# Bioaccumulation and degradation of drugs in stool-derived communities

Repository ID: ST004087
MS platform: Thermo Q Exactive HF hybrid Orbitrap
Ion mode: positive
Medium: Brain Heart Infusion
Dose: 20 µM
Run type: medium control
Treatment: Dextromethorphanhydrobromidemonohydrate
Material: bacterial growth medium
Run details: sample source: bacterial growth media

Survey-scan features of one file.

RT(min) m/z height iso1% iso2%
0.73 173.129 3.9e6 - -
0.73 128.071 2.4e6 - -
0.73 201.123 1.6e6 - -
0.73 263.999 1.2e6 - -
0.73 370.234 1.2e6 - -
0.73 78.825 1.2e6 - -
0.73 213.102 1.1e6 - -
0.73 331.915 1.0e6 - -
0.73 511.255 1.0e6 - -
0.73 309.156 9.7e5 - -
0.73 236.095 8.4e5 - -
0.73 241.155 5.7e5 - -
0.73 237.123 5.6e5 - -
0.73 296.033 4.7e5 - -
0.73 241.027 4.4e5 - -
0.73 229.012 4.4e5 - -
0.73 287.197 3.4e5 - -
0.73 301.048 1.0e6 - -
0.73 198.113 8.5e5 - -
0.73 368.903 8.0e5 - -
0.73 132.066 6.7e5 - -
0.73 227.011 6.5e5 - -
0.74 98.060 3.9e6 - -
0.75 156.066 3.5e6 10 -
0.75 174.076 1.9e6 - -
0.75 196.058 6.5e5 - -
0.75 342.075 9.1e5 - -
0.75 223.988 7.5e5 - -
0.75 439.132 6.9e5 - -
0.75 212.092 5.9e5 - -
0.75 480.159 4.0e5 - -
0.75 680.480 3.6e5 - -
0.76 184.986 4.2e6 - -
0.76 159.113 1.4e6 - -
0.76 259.165 1.3e6 - -
0.76 296.135 8.2e5 - -
0.76 89.507 7.4e5 - -
0.76 247.107 6.9e5 - -
0.76 224.139 4.6e5 - -
0.76 246.133 4.4e5 - -
0.76 200.092 4.4e5 - -
0.76 142.123 4.2e5 - -
0.77 186.981 1.6e6 - -
0.77 291.155 1.2e6 - -
0.77 200.996 1.0e6 - -
0.77 235.108 6.5e5 - -
0.77 345.079 4.3e5 - -
0.77 207.124 4.2e5 - -
0.77 201.991 3.7e5 - -
0.77 188.979 3.4e5 - -
0.77 169.076 4.4e6 - -
0.77 227.154 3.4e6 20 -
0.77 252.123 8.5e5 - -
0.77 110.522 6.8e5 - -
0.77 376.059 3.6e5 - -
0.78 205.170 4.2e6 16 -
0.78 98.512 3.3e6 - -
0.78 158.081 2.1e6 - -
0.78 130.159 7.2e5 - -
0.78 70.066 7.1e5 - -
0.78 359.265 5.5e5 - -
0.78 227.995 4.7e5 - -
0.78 158.154 3.8e5 - -
0.79 176.092 2.6e6 - -
0.79 180.990 2.0e6 - -
0.79 180.102 1.1e6 - -
0.79 255.134 9.7e5 - -
0.79 317.030 9.6e5 - -
0.79 358.056 7.0e5 - -
0.79 184.097 6.7e5 - -
0.79 291.134 6.2e5 - -
0.79 284.197 5.5e5 - -
0.79 280.181 5.2e5 - -
0.79 211.144 4.7e5 - -
0.79 123.097 4.0e5 - -
0.79 89.116 3.9e5 - -
0.79 100.112 3.5e5 - -
0.79 136.076 3.4e5 - -
0.79 138.995 3.1e6 - -
0.79 60.045 3.1e6 - -
0.79 257.150 2.0e6 13 -
0.79 197.092 1.9e6 - -
0.79 168.113 1.8e6 - -
0.79 130.086 1.8e6 - -
0.79 328.915 1.7e6 - -
0.79 321.070 1.4e6 - -
0.79 280.043 1.1e6 - -
0.79 287.889 9.7e5 - -
0.79 211.126 9.0e5 - -
0.79 140.996 5.2e5 - -
0.79 269.113 5.1e5 - -
0.79 455.287 4.5e5 - -
0.79 171.113 4.1e5 - -
0.79 425.276 3.4e5 - -
0.80 344.218 2.7e6 - -
0.80 437.116 1.4e6 28 -
0.80 139.988 1.3e6 - -
0.80 441.271 1.0e6 - -
0.80 336.190 9.5e5 - -
0.80 210.112 8.9e5 - -
0.80 234.133 8.2e5 - -
0.80 224.012 7.8e5 - -
0.80 327.155 7.3e5 - -
0.80 88.076 5.7e5 - -
0.80 236.053 4.1e5 - -
0.80 319.140 3.9e5 - -
0.81 110.065 1.9e6 - -
0.81 271.165 1.2e6 - -
0.81 238.107 9.1e5 - -
0.81 194.104 6.1e5 - -
0.81 267.132 5.7e5 - -
0.81 192.077 5.1e5 - -
0.81 279.134 5.1e5 - -
0.81 286.216 4.5e5 - -
0.81 303.155 3.4e5 - -
0.81 245.149 1.6e6 - -
0.81 181.988 8.6e5 - -
0.81 493.266 8.2e5 38 -
0.81 396.213 4.4e5 - -
0.81 200.085 4.2e5 - -
0.81 268.129 3.7e5 - -
0.81 378.201 3.7e5 - -
0.82 159.969 2.2e6 - -
0.82 113.964 1.8e6 - -
0.82 423.103 1.2e6 - -
0.82 387.088 5.0e5 - -
0.83 272.178 4.6e6 28 -
0.83 299.032 2.2e6 - -
0.83 266.165 1.3e6 - -
0.83 97.969 1.2e6 - -
0.83 273.285 1.0e6 - -
0.83 141.983 5.7e5 - -
0.83 294.053 5.6e5 - -
0.83 195.113 4.3e5 - -
0.83 272.228 3.2e6 - -
0.83 113.035 1.4e6 - -
0.83 152.071 1.2e6 - -
0.83 340.059 9.8e5 - -
0.83 129.066 9.3e5 - -
0.83 366.200 5.6e5 - -
0.83 345.221 5.3e5 - -
0.83 99.013 3.6e5 - -
0.84 272.223 4.0e6 - -
0.84 277.139 1.2e6 - -
0.84 480.154 9.1e5 - -
0.84 95.061 6.2e5 - -
0.84 335.033 5.1e5 - -
0.84 175.119 4.9e5 - -
0.85 272.173 3.0e6 - -
0.85 197.111 2.9e6 - -
0.85 285.017 2.6e6 - -
0.85 466.140 1.4e6 - -
0.85 192.069 1.0e6 - -
0.85 147.081 8.3e5 - -
0.85 187.108 7.2e5 - -
0.85 301.096 6.5e5 - -
0.85 143.082 6.3e5 - -
0.85 305.113 6.3e5 - -
0.85 223.180 6.0e5 - -
0.85 319.005 5.8e5 - -
0.85 241.118 4.7e5 - -
0.85 285.145 4.2e5 - -
0.85 142.962 4.0e5 - -
0.85 282.054 4.0e5 - -
0.85 272.121 3.7e6 - -
0.85 115.087 1.5e6 - -
0.85 328.059 1.5e6 - -
0.85 266.090 1.1e6 - -
0.85 300.102 7.4e5 - -
0.85 425.971 6.9e5 - -
0.85 255.170 6.0e5 - -
0.85 125.107 5.6e5 - -
0.85 439.984 4.8e5 - -
0.86 99.056 3.3e6 - -
0.86 268.166 1.9e6 - -
0.86 116.144 1.6e6 - -
0.86 509.181 1.4e6 - -
0.86 172.097 1.4e6 - -
0.86 398.021 1.4e6 - -
0.86 280.038 1.0e6 - -
0.86 103.131 7.6e5 - -
0.86 369.086 5.8e5 - -
0.86 92.037 5.0e5 - -
0.87 170.081 1.7e6 - -
0.87 252.150 1.7e6 - -
0.87 326.044 1.3e6 - -
0.87 283.109 6.9e5 - -
0.87 337.139 5.9e5 - -
0.87 109.023 5.8e5 - -
0.87 171.077 4.7e5 - -
0.87 136.062 4.4e6 - -
0.87 323.080 2.1e6 - -
0.87 477.243 1.5e6 - -
0.87 272.233 1.4e6 - -
0.87 245.096 1.2e6 - -
0.87 455.262 1.2e6 - -
0.87 74.523 1.1e6 - -
0.87 209.128 9.4e5 - -
0.87 254.150 8.9e5 - -
0.87 251.119 8.6e5 - -
0.87 481.138 8.1e5 - -
0.87 74.525 7.6e5 - -
0.87 188.092 5.8e5 - -
0.87 89.116 4.0e5 - -
0.88 284.100 8.8e5 - -
0.88 491.259 6.6e5 - -
0.89 470.261 1.8e6 - -
0.89 524.180 1.1e6 - -
0.89 105.070 1.1e6 - -
0.89 539.239 5.4e5 - -
0.89 141.102 8.3e5 - -
0.89 233.103 7.8e5 - -
0.89 469.277 5.9e5 - -
0.89 127.050 5.4e5 - -
0.90 243.148 3.7e6 27 -
0.90 114.055 3.4e6 - -
0.90 152.126 3.1e6 - -
0.90 131.082 2.1e6 - -
0.90 257.165 1.6e6 23 -
0.90 179.045 4.6e5 - -
0.90 262.129 4.1e5 - -
0.90 589.334 3.7e5 - -
0.91 261.127 4.3e6 12 25
0.91 183.095 4.0e6 - -
0.91 338.080 3.6e6 - -
0.91 68.300 3.1e6 - -
0.91 257.177 2.5e6 - -
0.91 68.301 2.1e6 - -
0.91 273.463 1.8e6 - -
0.91 118.065 1.8e6 - -
0.91 238.134 1.8e6 - -
0.91 270.948 1.7e6 - -
0.91 171.081 1.2e6 - -
0.91 177.139 1.1e6 - -
0.91 342.075 9.5e5 - -
0.91 238.119 9.4e5 - -
0.91 249.134 9.4e5 - -
0.91 579.371 8.2e5 - -
0.91 113.108 6.7e5 - -
0.91 154.159 5.6e5 - -
0.91 144.081 5.5e5 - -
0.91 471.264 5.0e5 - -
0.91 148.097 5.0e5 - -
0.91 485.260 4.2e5 - -
0.91 305.161 4.0e5 - -
0.91 379.107 1.1e6 - -
0.91 270.939 9.2e5 - -
0.91 538.196 7.3e5 - -
0.91 150.058 7.0e5 - -
0.91 274.119 6.7e5 - -
0.91 91.055 4.1e5 - -
0.91 142.961 3.8e5 - -
0.92 282.120 2.3e6 - -
0.92 201.991 1.2e6 - -
0.92 245.092 9.2e5 - -
0.92 84.045 7.3e5 - -
0.92 539.180 6.4e5 - -
0.92 487.258 5.2e5 - -
0.92 375.067 3.9e5 - -
0.93 210.114 1.3e6 - -
0.93 89.507 6.1e5 - -
0.93 339.083 5.9e5 - -
0.93 193.088 5.2e5 - -
0.93 100.112 4.8e5 - -
0.94 209.165 1.8e6 - -
0.94 215.070 7.6e5 - -
0.94 328.177 5.9e5 - -
0.94 331.915 5.3e5 - -
0.94 299.032 5.1e5 - -
0.94 216.077 4.9e5 - -
0.94 266.052 4.2e5 - -
0.94 199.087 6.4e5 - -
0.94 168.066 6.2e5 - -
0.94 144.138 5.6e5 - -
0.94 200.139 5.4e5 - -
0.95 204.087 3.7e6 - -
0.95 116.071 3.2e6 7 -
0.95 337.096 6.0e5 - -
0.95 146.081 4.9e5 - -
0.95 164.071 4.8e5 - -
0.96 294.118 3.0e6 11 -
0.96 182.081 2.9e6 14 -
0.96 226.069 2.2e6 - -
0.96 249.123 8.7e5 - -
0.96 192.088 8.4e5 - -
0.96 516.164 5.1e5 - -
0.96 326.044 4.9e5 - -
0.96 231.149 3.6e5 - -
0.96 469.227 3.5e5 - -
0.96 155.118 3.5e5 - -
0.96 313.176 3.5e5 - -
0.96 226.012 3.5e5 - -
0.96 315.064 1.7e6 - -
0.96 202.107 9.5e5 - -
0.96 285.017 7.6e5 - -
0.96 493.148 6.7e5 - -
0.96 270.095 5.0e5 - -
0.96 274.012 3.5e5 - -
0.97 200.092 1.2e6 - -
0.97 265.001 1.1e6 - -
0.97 258.074 6.8e5 - -
0.97 175.123 5.4e5 - -
0.97 483.243 5.2e5 - -
0.98 204.123 3.4e6 10 -
0.98 280.106 2.0e6 - -
0.98 515.180 1.0e6 - -
0.98 129.066 8.6e5 - -
0.98 162.076 5.9e5 - -
0.98 223.144 5.9e5 - -
0.98 306.027 4.5e5 - -
0.98 190.107 2.3e6 - -
0.98 205.064 1.0e6 - -
0.98 414.096 1.0e6 18 -
0.98 265.118 6.2e5 - -
0.98 483.293 5.5e5 - -
0.98 100.040 5.2e5 - -
0.98 485.276 4.8e5 - -
0.98 369.165 3.6e5 - -
0.99 151.042 7.5e5 - -
0.99 133.032 6.0e5 - -
0.99 253.011 3.7e5 - -
1.00 300.192 1.2e6 - -
1.00 373.245 5.6e5 - -
1.00 197.128 2.6e6 - -
1.00 154.990 2.0e6 - -
1.00 357.038 2.0e6 14 -
1.00 287.208 1.4e6 - -
1.00 85.040 1.2e6 - -
1.00 505.275 9.5e5 32 -
1.00 231.990 8.5e5 - -
1.00 60.537 7.2e5 - -
1.00 228.123 6.9e5 - -
1.00 291.994 5.9e5 - -
1.00 233.059 5.7e5 - -
1.00 60.538 5.4e5 - -
1.00 164.074 4.4e5 - -
1.00 291.134 4.3e5 - -
1.00 347.054 3.7e5 - -
1.00 250.967 3.7e5 - -
1.01 356.218 3.6e6 18 -
1.01 213.980 3.1e6 7 -
1.01 265.135 1.5e6 15 27
1.01 371.054 7.5e5 - -
1.01 144.066 7.3e5 - -
1.01 269.150 7.2e5 - -
1.01 107.061 6.0e5 - -
1.01 455.123 5.7e5 - -
1.01 174.076 5.7e5 - -
1.01 173.092 5.4e5 - -
1.01 470.170 5.4e5 - -
1.01 345.038 4.7e5 - -
1.01 149.023 4.1e5 - -
1.01 268.118 3.8e5 - -
1.01 390.202 3.5e5 - -
1.02 129.102 2.2e6 - -
1.02 398.065 1.4e6 24 13
1.02 386.065 9.6e5 - -
1.02 224.118 9.6e5 - -
1.02 163.087 7.9e5 - -
1.02 413.112 7.6e5 - -
1.02 378.201 7.0e5 - -
1.02 257.007 5.5e5 - -
1.02 273.017 5.4e5 - -
1.02 223.108 4.6e5 - -
1.02 278.122 4.3e5 - -
1.02 169.079 2.2e6 - -
1.02 433.242 2.2e6 20 -
1.02 257.150 2.0e6 - -
1.02 352.184 1.7e6 20 -
1.02 231.134 1.6e6 - -
1.02 298.116 1.3e6 17 -
1.02 259.108 1.2e6 - -
1.02 345.166 9.7e5 - -
1.02 265.191 8.9e5 - -
1.02 449.216 4.8e5 - -
1.02 79.026 4.3e5 - -
1.02 259.002 3.9e5 - -
1.02 368.158 3.6e5 - -
1.02 332.208 3.5e5 - -
1.03 456.318 8.7e5 - -
1.03 256.010 4.8e5 - -
1.03 299.160 4.0e5 - -
1.04 228.087 6.0e5 - -
1.04 372.064 3.5e5 - -
1.04 277.118 1.8e6 - -
1.04 449.237 1.7e6 23 -
1.04 154.050 5.5e5 - -
1.04 97.040 3.5e5 - -
1.04 277.085 3.5e5 - -
1.05 146.118 2.6e6 6 -
1.05 245.150 2.4e6 - -
1.05 139.050 1.3e6 - -
1.05 184.097 1.1e6 - -
1.05 289.176 7.3e5 - -
1.05 103.131 7.1e5 - -
1.05 212.128 6.9e5 - -
1.05 465.107 5.9e5 - -
1.05 472.313 3.4e5 - -
1.06 140.071 2.0e6 - -
1.06 331.206 1.9e6 - -
